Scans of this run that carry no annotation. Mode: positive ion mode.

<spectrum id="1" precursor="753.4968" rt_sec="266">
<x>177.1080 204.1023 227.1279 413.1933 415.2337 439.2049 442.1304 443.2188 469.3036 545.2744 613.2921 726.4249 726.9254 733.4092 749.4210 749.9268 750.3232 750.4052 751.3838 751.4492 751.5796 753.4984</x>
<RelativeIntensity>1 1 1 1 1 1 1 1 1 1 1 2 1 1 1 1 1 2 4 4 1 100</RelativeIntensity>
</spectrum>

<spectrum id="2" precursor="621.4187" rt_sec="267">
<x>89.0541 133.0822 245.9359 289.9451 290.9273 311.9453 351.9563 393.9702 413.9787 415.9670 455.9873 475.9958 476.9949 477.9894 540.0050 541.0075 558.0198 619.3098 619.3885 621.4184</x>
<RelativeIntensity>1 1 1 1 1 1 1 1 1 1 1 1 1 2 6 1 2 5 1 100</RelativeIntensity>
</spectrum>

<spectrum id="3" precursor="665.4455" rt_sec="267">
<x>89.0598 133.0827 166.0875 177.1045 209.1228 261.1129 349.2362 365.1370 366.1416 393.2070 471.2715 489.3299 638.3785 638.8755 646.4210 661.8817 662.3328 662.3727 662.4336 663.3354 663.4244 665.4454</x>
<RelativeIntensity>1 1 1 1 1 1 1 2 2 1 1 1 1 1 1 1 1 1 1 19 2 100</RelativeIntensity>
</spectrum>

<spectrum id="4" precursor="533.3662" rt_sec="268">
<x>163.0732 362.1281 363.1342 503.1359 504.1447 521.1499 531.3658 533.3659</x>
<RelativeIntensity>2 24 3 5 2 1 2 100</RelativeIntensity>
</spectrum>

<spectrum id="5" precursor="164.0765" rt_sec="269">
<x>105.0290 106.0320 164.0756</x>
<RelativeIntensity>100 9 42</RelativeIntensity>
</spectrum>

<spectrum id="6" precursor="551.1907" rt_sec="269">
<x>105.0285 149.0565 150.0596 193.0840 194.0858 341.1007</x>
<RelativeIntensity>5 100 12 33 4 8</RelativeIntensity>
</spectrum>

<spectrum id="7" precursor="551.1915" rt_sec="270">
<x>105.0296 133.0834 149.0567 150.0608 163.0730 193.0842 194.0899 341.1017 385.1319 473.3445 548.3822 549.3491 549.3799</x>
<RelativeIntensity>7 3 100 9 6 30 5 7 4 12 12 4 5</RelativeIntensity>
</spectrum>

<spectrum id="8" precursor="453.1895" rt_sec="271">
<x>102.0619 127.1421 133.0830 145.1207 153.0851 155.0947 167.1061 177.1085 179.1051 195.1218 273.1599 292.1861 317.1985 331.1592 333.2090 369.1637 373.2051 377.3237 392.1514 436.2939 450.2973 453.1889</x>
<RelativeIntensity>1 2 2 2 2 2 1 2 2 3 3 2 2 2 2 2 7 7 2 2 2 100</RelativeIntensity>
</spectrum>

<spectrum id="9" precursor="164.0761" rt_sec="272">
<x>105.0288 106.0329 164.0766</x>
<RelativeIntensity>100 11 33</RelativeIntensity>
</spectrum>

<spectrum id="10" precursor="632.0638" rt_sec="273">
<x>85.0958 87.0387 89.0547 102.0628 121.0618 124.0771 131.0661 133.0829 155.0964 163.0723 165.0866 166.0890 177.1095 188.1003 199.1246 210.1169 221.1357 232.1309 247.2033 265.1641 291.2293 451.2323</x>
<RelativeIntensity>13 23 73 26 22 40 17 100 40 14 20 17 73 16 22 12 41 14 17 27 39 14</RelativeIntensity>
</spectrum>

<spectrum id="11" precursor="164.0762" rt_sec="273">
<x>105.0289 106.0323 164.0763</x>
<RelativeIntensity>100 11 39</RelativeIntensity>
</spectrum>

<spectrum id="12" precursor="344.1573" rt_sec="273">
<x>105.0290 163.0730 164.0764</x>
<RelativeIntensity>15 100 11</RelativeIntensity>
</spectrum>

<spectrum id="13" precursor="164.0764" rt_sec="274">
<x>105.0290 106.0322 164.0762</x>
<RelativeIntensity>100 11 39</RelativeIntensity>
</spectrum>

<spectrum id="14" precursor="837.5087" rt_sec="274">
<x>87.0390 89.0547 127.1463 131.0665 133.0821 155.0976 175.0950 177.1107 219.1222 221.1380 243.1509 247.2046 265.1639 291.2335 309.1883 335.2585 804.4951 804.9953 834.4876 835.0211 835.5209 837.5001</x>
<RelativeIntensity>1 4 1 1 8 1 2 6 1 4 2 2 2 4 1 1 1 2 3 18 18 100</RelativeIntensity>
</spectrum>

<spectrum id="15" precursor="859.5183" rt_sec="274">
<x>89.0545 131.0678 133.0816 155.0974 175.0938 177.1102 188.1002 221.1362 247.2044 265.1636 291.2332 335.2573 705.4243 826.5067 827.0085 849.0305 855.5754 856.5056 856.5685 857.0347 857.5366 859.5118</x>
<RelativeIntensity>3 1 6 2 1 4 3 3 2 2 3 2 2 2 2 2 5 4 2 16 15 100</RelativeIntensity>
</spectrum>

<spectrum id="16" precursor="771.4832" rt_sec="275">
<x>87.0387 89.0542 124.0771 131.0665 133.0823 155.0964 165.0894 175.0944 177.1106 199.1240 221.1376 243.1498 247.2057 265.1637 287.1776 291.2306 309.1921 335.2593 768.4503 768.5137 768.9808 769.4811</x>
<RelativeIntensity>20 44 19 19 100 25 18 19 94 38 56 32 27 39 16 41 13 16 32 14 96 98</RelativeIntensity>
</spectrum>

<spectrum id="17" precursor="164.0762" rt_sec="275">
<x>105.0290 106.0323 164.0763</x>
<RelativeIntensity>100 11 34</RelativeIntensity>
</spectrum>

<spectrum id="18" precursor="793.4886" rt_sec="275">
<x>87.0385 89.0543 131.0656 133.0821 155.0957 165.0885 166.0881 175.0958 177.1097 199.1242 221.1370 243.1493 247.2049 265.1620 287.1768 291.2311 309.1899 760.4698 760.9742 790.4636 790.9920 791.4948</x>
<RelativeIntensity>10 33 9 79 12 11 7 11 61 14 33 20 19 22 8 34 8 8 9 31 100 91</RelativeIntensity>
</spectrum>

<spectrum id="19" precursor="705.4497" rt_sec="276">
<x>133.0825 177.1106 365.1362 366.1391</x>
<RelativeIntensity>4 3 100 19</RelativeIntensity>
</spectrum>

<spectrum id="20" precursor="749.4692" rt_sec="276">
<x>87.0395 89.0546 121.0615 127.1433 131.0669 133.0825 146.0910 155.0972 165.0885 175.0945 177.1101 199.1239 210.1125 221.1376 243.1502 247.2058 265.1645 291.2318 335.2561 746.4390 746.9636 747.4705</x>
<RelativeIntensity>14 55 16 14 15 100 13 17 20 17 74 31 13 65 25 26 29 55 16 37 88 92</RelativeIntensity>
</spectrum>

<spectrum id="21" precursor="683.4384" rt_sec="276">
<x>85.0961 87.0384 89.0545 121.0615 124.0772 127.1451 133.0824 155.0959 165.0898 175.0948 177.1096 199.1240 221.1377 243.1514 247.2036 265.1647 287.1786 291.2315 680.3979 680.4597 680.9209 681.4272</x>
<RelativeIntensity>11 14 48 15 15 12 100 25 18 12 86 36 50 25 22 29 10 37 23 12 23 26</RelativeIntensity>
</spectrum>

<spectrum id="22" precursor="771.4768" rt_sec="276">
<x>87.0387 89.0545 124.0774 133.0818 146.0918 155.0965 166.0881 175.0981 177.1092 199.1220 221.1366 243.1543 247.2054 265.1626 291.2315 309.1902 738.9625 767.5189 768.4523 768.5152 768.9763 769.4805</x>
<RelativeIntensity>12 57 17 78 15 24 13 15 83 23 41 28 35 19 38 13 13 17 35 25 88 100</RelativeIntensity>
</spectrum>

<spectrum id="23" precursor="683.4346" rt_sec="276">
<x>87.0388 89.0546 127.1442 131.0666 133.0825 146.0913 155.0969 165.0892 175.0944 177.1101 199.1246 221.1378 243.1499 247.2052 265.1638 291.2317 292.2359 335.2573 680.3976 680.9261 681.4271 681.9311</x>
<RelativeIntensity>15 55 14 13 100 13 32 18 16 95 43 63 39 26 26 46 13 14 35 68 51 23</RelativeIntensity>
</spectrum>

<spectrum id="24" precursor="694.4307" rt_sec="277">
<x>89.0546 133.0823 144.0739 166.0883 175.0937 177.1101 188.1021 210.1151 221.1380 232.1313 247.2054 254.1429 289.1889 291.2315 311.2027 333.2175 407.2054 451.2308 495.2554 691.3934 691.9014 694.4321</x>
<RelativeIntensity>62 100 24 50 20 64 49 37 28 28 40 39 22 51 24 32 33 32 26 29 20 54</RelativeIntensity>
</spectrum>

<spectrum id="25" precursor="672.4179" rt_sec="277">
<x>89.0544 133.0818 144.0738 165.0891 166.0879 177.1099 188.1019 210.1162 221.1375 232.1289 247.2050 254.1413 276.1556 291.2308 311.2023 333.2166 355.2304 407.2033 451.2307 495.2534 669.3824 672.4186</x>
<RelativeIntensity>69 100 38 19 46 58 42 31 21 40 36 38 28 49 37 34 20 41 40 20 23 48</RelativeIntensity>
</spectrum>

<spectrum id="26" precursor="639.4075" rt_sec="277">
<x>85.0958 87.0383 89.0543 102.0629 121.0610 124.0772 133.0826 146.0905 155.0965 165.0885 175.0946 177.1102 199.1241 221.1373 243.1510 247.2058 265.1636 291.2325 636.3734 636.9030 637.4026 637.9066</x>
<RelativeIntensity>12 17 46 11 15 14 100 12 33 21 12 89 38 59 32 23 27 34 31 55 39 15</RelativeIntensity>
</spectrum>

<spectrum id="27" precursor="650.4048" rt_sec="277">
<x>89.0548 133.0824 144.0732 166.0878 177.1099 188.1017 210.1165 221.1352 232.1287 247.2056 254.1407 276.1547 289.1907 291.2317 311.2023 333.2151 355.2262 407.2026 451.2292 495.2594 647.3716 650.4057</x>
<RelativeIntensity>59 100 34 42 61 40 46 24 31 33 31 22 23 45 27 34 22 22 34 33 22 38</RelativeIntensity>
</spectrum>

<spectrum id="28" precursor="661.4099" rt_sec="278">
<x>85.0957 87.0395 89.0543 121.0616 124.0770 127.1443 131.0660 133.0826 155.0962 165.0879 175.0957 177.1104 199.1245 221.1374 243.1514 247.2058 265.1638 291.2320 335.2600 658.3861 658.9162 659.4153</x>
<RelativeIntensity>16 15 52 16 18 12 14 100 22 23 13 79 31 49 30 31 29 41 14 38 69 48</RelativeIntensity>
</spectrum>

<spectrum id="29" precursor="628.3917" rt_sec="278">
<x>89.0545 133.0825 144.0738 166.0884 177.1090 188.1022 210.1173 232.1291 247.2043 254.1422 276.1568 289.1920 291.2328 298.1680 311.2033 333.2155 407.2031 451.2304 495.2545 565.3220 625.3575 628.3890</x>
<RelativeIntensity>89 100 38 58 54 50 41 47 38 40 28 19 56 19 36 32 37 33 30 22 30 42</RelativeIntensity>
</spectrum>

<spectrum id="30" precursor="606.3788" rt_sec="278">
<x>85.0957 89.0542 127.1435 133.0826 144.0742 166.0869 177.1101 188.1015 210.1148 232.1291 247.2034 254.1426 276.1562 289.1877 291.2315 311.2023 333.2143 407.2043 451.2290 543.3090 603.3462 606.3800</x>
<RelativeIntensity>22 77 20 100 31 49 53 45 37 49 34 36 22 23 51 28 36 20 28 29 24 41</RelativeIntensity>
</spectrum>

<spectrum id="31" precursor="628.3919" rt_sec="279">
<x>89.0546 131.0657 133.0827 144.0744 166.0880 177.1112 188.1021 210.1160 221.1361 232.1286 247.2050 254.1433 289.1870 291.2319 311.2031 333.2157 355.2280 407.2016 451.2321 495.2572 625.3582 628.3940</x>
<RelativeIntensity>55 22 100 42 45 54 44 54 32 45 35 38 32 57 32 28 21 21 30 27 26 29</RelativeIntensity>
</spectrum>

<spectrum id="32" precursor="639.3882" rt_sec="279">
<x>87.0390 89.0546 121.0618 124.0788 133.0826 155.0965 165.0872 177.1088 199.1232 221.1377 243.1522 247.2075 265.1636 291.2321 635.4346 636.3775 636.4374 636.8990 637.4365 639.3824</x>
<RelativeIntensity>2 7 2 2 10 3 2 8 3 6 2 3 2 3 10 6 51 8 14 100</RelativeIntensity>
</spectrum>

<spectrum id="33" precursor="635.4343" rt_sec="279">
<x>85.0943 89.0547 121.0606 133.0821 144.0768 155.0967 166.0880 177.1111 188.1021 199.1237 221.1358 243.1510 247.2022 254.1430 265.1634 291.2323 628.3969 628.8950 632.4884 633.3289 633.4249 635.4342</x>
<RelativeIntensity>1 1 1 3 1 1 1 2 1 1 1 1 1 1 1 2 1 1 1 1 1 100</RelativeIntensity>
</spectrum>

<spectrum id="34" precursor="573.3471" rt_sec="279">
<x>85.0967 87.0398 89.0550 102.0626 121.0609 124.0764 133.0826 144.0751 155.0968 165.0882 177.1102 188.1003 199.1244 221.1372 243.1514 247.2042 265.1649 291.2318 570.3329 570.8438 571.3618 573.3436</x>
<RelativeIntensity>2 2 6 2 3 1 11 1 4 3 8 1 2 4 3 2 2 4 6 4 3 100</RelativeIntensity>
</spectrum>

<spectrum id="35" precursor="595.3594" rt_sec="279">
<x>85.0958 87.0383 89.0549 121.0618 124.0774 127.1452 133.0827 155.0972 165.0893 177.1100 199.1237 221.1369 265.1646 291.2306 591.4094 592.3495 592.4116 592.8763 593.4120 595.3562</x>
<RelativeIntensity>2 2 7 2 2 2 10 2 3 7 3 5 2 3 5 6 54 6 13 100</RelativeIntensity>
</spectrum>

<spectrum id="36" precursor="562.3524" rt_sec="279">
<x>85.0962 89.0549 133.0824 144.0742 165.0872 166.0891 177.1103 188.1025 210.1161 232.1304 247.2051 254.1424 276.1552 291.2331 311.2018 333.2159 407.2030 451.2316 495.2560 499.2833 559.3186 562.3575</x>
<RelativeIntensity>17 71 100 35 20 52 44 42 39 40 25 24 17 39 16 18 20 38 20 20 27 21</RelativeIntensity>
</spectrum>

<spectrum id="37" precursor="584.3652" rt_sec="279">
<x>85.0960 89.0541 133.0822 166.0890 177.1095 188.0996 210.1163 221.1368 232.1286 247.2043 289.1879 291.2315 311.2016 333.2143 371.2318 407.2050 451.2329 495.2556 569.4224 581.3283 581.8314 584.3663</x>
<RelativeIntensity>33 100 92 61 60 45 36 21 40 20 19 48 19 35 24 22 26 32 24 43 21 26</RelativeIntensity>
</spectrum>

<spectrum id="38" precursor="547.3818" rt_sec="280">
<x>85.0962 89.0546 133.0828 149.0564 163.0729 164.0749 165.0894 177.1099 193.0820 199.1236 221.1354 247.2042 291.2322 365.1573 465.3794 540.3411 545.2681 545.3550 547.3817</x>
<RelativeIntensity>1 2 3 2 5 1 1 2 1 1 1 1 1 1 1 1 1 2 100</RelativeIntensity>
</spectrum>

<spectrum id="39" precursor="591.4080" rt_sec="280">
<x>89.0540 121.0612 133.0818 165.0865 166.0885 177.1108 221.1375 243.1512 291.2311 311.1980 509.4044 584.3662 589.3049 589.4013 591.4076</x>
<RelativeIntensity>2 1 2 1 1 2 1 1 1 1 1 1 2 1 100</RelativeIntensity>
</spectrum>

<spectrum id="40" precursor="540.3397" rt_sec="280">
<x>85.0958 89.0548 121.0600 133.0819 141.1628 144.0736 155.0954 163.0739 166.0883 177.1100 188.1011 210.1157 221.1382 247.2046 289.1871 291.2297 327.2041 363.1779 367.2299 407.2077 451.2296 525.4003</x>
<RelativeIntensity>31 62 19 100 18 29 14 26 38 41 22 22 22 15 14 27 20 17 15 16 19 24</RelativeIntensity>
</spectrum>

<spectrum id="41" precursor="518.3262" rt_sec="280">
<x>85.0947 89.0546 121.0617 133.0828 144.0740 165.0888 166.0874 177.1106 188.0999 209.1169 210.1165 221.1380 232.1303 247.2046 289.1913 291.2284 311.2034 407.2029 451.2283 495.2597 515.3662 516.1645</x>
<RelativeIntensity>35 77 23 100 32 31 35 43 40 25 22 25 17 32 18 30 21 32 27 25 22 17</RelativeIntensity>
</spectrum>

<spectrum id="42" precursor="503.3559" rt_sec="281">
<x>89.0538 133.0831 188.1023 421.3529 501.3383 503.3563</x>
<RelativeIntensity>1 1 1 1 2 100</RelativeIntensity>
</spectrum>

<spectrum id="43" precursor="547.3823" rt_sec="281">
<x>85.0950 89.0539 121.0608 124.0764 133.0818 149.0576 163.0715 164.0775 177.1108 193.0825 210.1156 221.1351 265.1612 283.1714 307.1172 365.1608 451.3618 465.3802 477.2711 540.8414 545.3699 547.3822</x>
<RelativeIntensity>2 2 1 1 5 5 6 2 2 1 1 1 1 1 1 1 1 2 1 1 4 100</RelativeIntensity>
</spectrum>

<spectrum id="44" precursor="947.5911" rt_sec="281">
<x>292.2357 861.4725 943.6412 944.6463 945.5701 947.5905</x>
<RelativeIntensity>1 1 4 1 1 100</RelativeIntensity>
</spectrum>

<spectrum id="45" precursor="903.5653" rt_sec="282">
<x>133.0806 247.2059 899.6046 900.6169 901.5231 903.5640</x>
<RelativeIntensity>1 1 3 1 1 100</RelativeIntensity>
</spectrum>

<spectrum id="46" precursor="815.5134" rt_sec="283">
<x>133.0835 729.4008 811.5550 812.5607 813.4907 813.5782 815.5119</x>
<RelativeIntensity>1 1 2 1 1 1 100</RelativeIntensity>
</spectrum>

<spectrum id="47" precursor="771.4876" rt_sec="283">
<x>177.1124 685.3771 767.5284 768.4789 768.5270 769.3632 769.4789 771.4857</x>
<RelativeIntensity>1 2 1 1 1 1 1 100</RelativeIntensity>
</spectrum>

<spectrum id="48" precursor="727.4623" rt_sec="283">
<x>133.0806 177.1108 641.3513 649.4489 724.5033 725.4382 727.4598</x>
<RelativeIntensity>1 1 1 1 1 1 100</RelativeIntensity>
</spectrum>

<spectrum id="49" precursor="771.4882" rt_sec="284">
<x>89.0571 133.0835 177.1082 210.1183 685.3724 693.4734 694.4706 767.5178 768.4173 768.4762 768.5219 769.3596 769.4725 771.4854</x>
<RelativeIntensity>1 1 1 1 1 1 1 1 1 1 1 3 1 100</RelativeIntensity>
</spectrum>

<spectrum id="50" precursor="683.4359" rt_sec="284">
<x>133.0829 319.2235 365.1346 366.1414 605.4257 606.4220 607.4299 680.4500 681.4219 683.4334</x>
<RelativeIntensity>1 1 1 1 4 1 1 1 1 100</RelativeIntensity>
</spectrum>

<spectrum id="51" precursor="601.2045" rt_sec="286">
<x>89.0558 133.0819 177.1115 217.0851 221.1343 233.0748 233.1016 234.0795 261.1113 283.2614 291.2535 381.0940 382.0952 428.2708 479.1633 480.1679 597.3849 597.4328 598.3885 598.4542 599.4220 601.2041</x>
<RelativeIntensity>2 2 2 1 1 5 1 1 1 1 1 7 2 1 4 1 1 1 2 1 1 100</RelativeIntensity>
</spectrum>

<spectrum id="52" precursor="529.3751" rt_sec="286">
<x>85.0965 89.0542 121.0640 127.1454 133.0827 144.0738 147.0756 149.0946 165.0904 177.1092 188.1003 209.1125 210.1144 221.1401 247.2050 248.2061 291.2307 335.2580 403.2307 404.2349 526.8340 529.3724</x>
<RelativeIntensity>6 22 5 5 24 3 4 4 5 19 3 7 9 5 13 4 17 5 18 3 3 100</RelativeIntensity>
</spectrum>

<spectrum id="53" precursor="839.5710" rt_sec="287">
<x>835.5540 835.6224 836.6177 837.5516 838.0059 839.5696</x>
<RelativeIntensity>1 3 1 4 1 100</RelativeIntensity>
</spectrum>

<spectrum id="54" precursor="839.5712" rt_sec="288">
<x>133.0812 177.1096 835.6193 836.6120 837.5027 837.5542 839.5696</x>
<RelativeIntensity>1 1 1 1 1 2 100</RelativeIntensity>
</spectrum>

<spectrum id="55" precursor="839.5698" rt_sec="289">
<x>133.0827 835.6169 836.6230 837.5582 839.5701</x>
<RelativeIntensity>1 2 2 2 100</RelativeIntensity>
</spectrum>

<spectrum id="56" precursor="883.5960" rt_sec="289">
<x>133.0790 879.6426 880.6425 883.5957</x>
<RelativeIntensity>1 2 1 100</RelativeIntensity>
</spectrum>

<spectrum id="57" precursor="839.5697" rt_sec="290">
<x>835.6148 836.6213 837.5527 839.5692</x>
<RelativeIntensity>2 1 4 100</RelativeIntensity>
</spectrum>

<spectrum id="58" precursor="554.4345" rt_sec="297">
<x>85.0955 89.0545 99.1126 113.1283 117.0871 127.1441 133.0824 134.0858 177.1100 178.1141 183.2091 221.1376 227.2370 265.1662 271.2628 272.2665 283.1735 315.2899 327.2009 371.2273 372.2330 554.4338</x>
<RelativeIntensity>13 59 8 14 7 8 100 7 55 5 20 18 8 6 17 5 6 13 7 46 7 31</RelativeIntensity>
</spectrum>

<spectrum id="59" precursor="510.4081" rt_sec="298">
<x>85.0960 89.0547 99.1122 113.1277 127.1440 133.0826 134.0873 141.1603 177.1100 178.1136 183.2090 221.1378 227.2359 239.1495 265.1644 271.2624 283.1746 315.2886 327.2010 328.2048 465.3789 510.4088</x>
<RelativeIntensity>18 73 11 12 10 100 7 5 61 5 23 14 10 7 5 14 10 12 70 13 5 29</RelativeIntensity>
</spectrum>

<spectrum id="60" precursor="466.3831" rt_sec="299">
<x>85.0959 89.0545 99.1117 113.1285 117.0877 127.1435 133.0824 134.0857 177.1105 178.1141 183.2091 195.1220 221.1384 227.2361 239.1490 271.2634 272.2665 283.1755 284.1788 315.2919 421.3513 466.3820</x>
<RelativeIntensity>15 68 9 12 5 6 100 7 47 4 18 7 6 6 6 11 4 69 12 5 5 27</RelativeIntensity>
</spectrum>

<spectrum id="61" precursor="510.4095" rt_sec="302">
<x>85.0952 89.0546 99.1120 113.1292 117.0872 127.1438 133.0824 134.0882 141.1592 177.1104 178.1133 183.2087 221.1375 227.2359 239.1487 271.2633 283.1748 315.2892 327.2018 328.2046 421.3560 510.4092</x>
<RelativeIntensity>10 74 8 8 6 6 100 8 5 56 5 22 11 7 7 14 6 11 63 10 5 23</RelativeIntensity>
</spectrum>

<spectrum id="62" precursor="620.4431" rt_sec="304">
<x>477.9902 540.0071 620.4430</x>
<RelativeIntensity>2 4 100</RelativeIntensity>
</spectrum>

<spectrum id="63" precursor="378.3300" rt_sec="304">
<x>85.0968 89.0543 99.1125 107.0659 127.1444 133.0819 134.0857 151.0916 177.1117 183.2103 195.1210 196.1249 378.3288</x>
<RelativeIntensity>9 50 5 10 3 35 4 7 11 6 100 10 12</RelativeIntensity>
</spectrum>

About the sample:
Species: Homo sapiens
Instrument: maXis
This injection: clinical group: healthy; material: skin
Dataset: DrugMetabolism
MassIVE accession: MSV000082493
